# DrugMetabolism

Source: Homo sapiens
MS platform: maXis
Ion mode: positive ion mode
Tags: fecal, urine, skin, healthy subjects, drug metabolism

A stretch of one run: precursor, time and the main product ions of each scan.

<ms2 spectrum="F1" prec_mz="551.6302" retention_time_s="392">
<mz_values>113.132 140.067 217.194 271.058 279.117 282.080 282.281 313.183 313.244 323.967 380.262 381.081 438.670 479.878 487.358 495.018 495.187 512.333 515.376 532.343 533.508 536.483 549.254 549.374 549.749 551.629</mz_values>
<intensity_values>10 8 10 9 9 7 7 8 5 6 8 6 9 10 9 12 7 10 6 10 8 15 10 15 6 100</intensity_values>
</ms2>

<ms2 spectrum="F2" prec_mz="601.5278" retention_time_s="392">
<mz_values>80.949 109.102 179.001 189.161 197.016 206.882 227.087 288.995 320.262 321.240 353.238 364.870 393.299 446.815 449.986 474.252 482.131 533.388 543.483 557.501 581.033 598.444</mz_values>
<intensity_values>57 89 64 82 100 89 70 59 57 43 66 64 39 48 45 59 66 61 41 55 66 55</intensity_values>
</ms2>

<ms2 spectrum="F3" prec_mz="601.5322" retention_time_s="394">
<mz_values>196.863 202.983 207.910 276.175 296.867 299.252 306.832 317.139 318.258 321.240 339.031 341.307 352.168 359.199 400.958 435.762 435.831 437.271 481.283 483.392 499.469 501.716 538.966 539.415 558.498 598.608 599.510 601.530</mz_values>
<intensity_values>5 12 11 8 5 10 6 11 5 10 5 5 5 10 8 12 9 15 11 13 8 8 10 7 10 12 10 100</intensity_values>
</ms2>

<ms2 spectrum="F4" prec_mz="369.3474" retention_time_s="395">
<mz_values>82.948 133.100 149.133 161.129 167.866 184.890 188.990 190.903 195.962 196.861 217.197 238.000 240.920 246.235 259.242 264.994 269.985 285.254 301.013 309.108 325.015 350.343 367.136 367.181 367.221</mz_values>
<intensity_values>38 37 46 43 46 46 54 34 44 38 38 26 54 26 63 35 34 46 35 28 54 32 26 44 100</intensity_values>
</ms2>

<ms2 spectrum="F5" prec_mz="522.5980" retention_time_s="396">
<mz_values>124.087 184.887 216.920 257.109 265.256 298.349 329.979 330.941 353.020 386.978 416.800 433.336 440.336 482.353 496.945 496.992 519.396 520.261 521.037 522.601</mz_values>
<intensity_values>11 11 11 11 7 10 6 10 7 14 7 11 6 7 7 9 9 7 15 100</intensity_values>
</ms2>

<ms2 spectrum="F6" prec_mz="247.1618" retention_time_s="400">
<mz_values>80.950 116.074 124.088 125.090 148.089 149.089 165.113 179.008 200.978 206.146 222.874</mz_values>
<intensity_values>8 7 100 20 10 8 10 8 8 8 6</intensity_values>
</ms2>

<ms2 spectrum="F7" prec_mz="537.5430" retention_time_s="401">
<mz_values>115.084 238.805 255.013 256.244 279.240 281.298 282.238 282.278 283.278 285.020 299.301 310.305 311.008 318.786 364.858 396.275 404.750 426.793 444.806 489.806 491.800 496.256 498.706 499.274 500.372 507.830 529.496 535.326</mz_values>
<intensity_values>8 8 5 7 7 27 7 100 18 8 17 11 9 7 6 8 7 7 7 13 8 6 5 10 7 17 6 14</intensity_values>
</ms2>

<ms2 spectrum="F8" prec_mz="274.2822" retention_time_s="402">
<mz_values>80.948 216.932 254.257 257.168</mz_values>
<intensity_values>41 100 100 64</intensity_values>
</ms2>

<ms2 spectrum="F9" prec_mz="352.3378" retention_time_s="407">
<mz_values>75.029 99.062 105.072 111.119 113.080 123.049 125.127 135.089 153.167 166.129 189.166 193.164 202.077 217.112 217.198 226.203 265.012 273.261 295.908 310.299 311.888 313.202 329.326 330.279 330.337 331.325 350.276 352.338</mz_values>
<intensity_values>19 11 11 9 10 7 7 9 9 10 11 15 9 8 13 5 8 10 8 6 10 5 100 9 20 7 15 61</intensity_values>
</ms2>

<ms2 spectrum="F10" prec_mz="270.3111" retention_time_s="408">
<mz_values>148.091 153.053 186.221 209.169 253.112 254.247 270.315</mz_values>
<intensity_values>12 9 10 7 5 8 100</intensity_values>
</ms2>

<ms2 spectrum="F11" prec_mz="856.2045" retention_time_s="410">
<mz_values>149.043 207.029 223.059 224.064 297.086 301.057 341.024 342.030 355.077 357.070 358.061 364.034 371.101 372.098 373.104 374.093 429.086 430.089 431.090 433.086 445.111 446.121 447.113 491.069 596.136 852.243 852.564 856.205</mz_values>
<intensity_values>5 8 5 9 6 7 6 9 20 14 14 5 13 6 6 16 8 5 12 8 5 7 21 5 6 5 7 100</intensity_values>
</ms2>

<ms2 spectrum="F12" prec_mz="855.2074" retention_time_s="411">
<mz_values>223.062 225.043 268.005 281.049 283.053 285.005 288.007 297.078 299.053 299.080 300.067 355.071 356.074 357.072 360.024 371.100 372.105 373.098 375.084 429.094 430.072 431.087 446.117 447.117 505.104 708.115 852.251 855.207</mz_values>
<intensity_values>5 4 4 2 3 3 2 3 5 4 3 9 16 8 4 19 11 13 3 3 3 4 12 8 7 2 6 100</intensity_values>
</ms2>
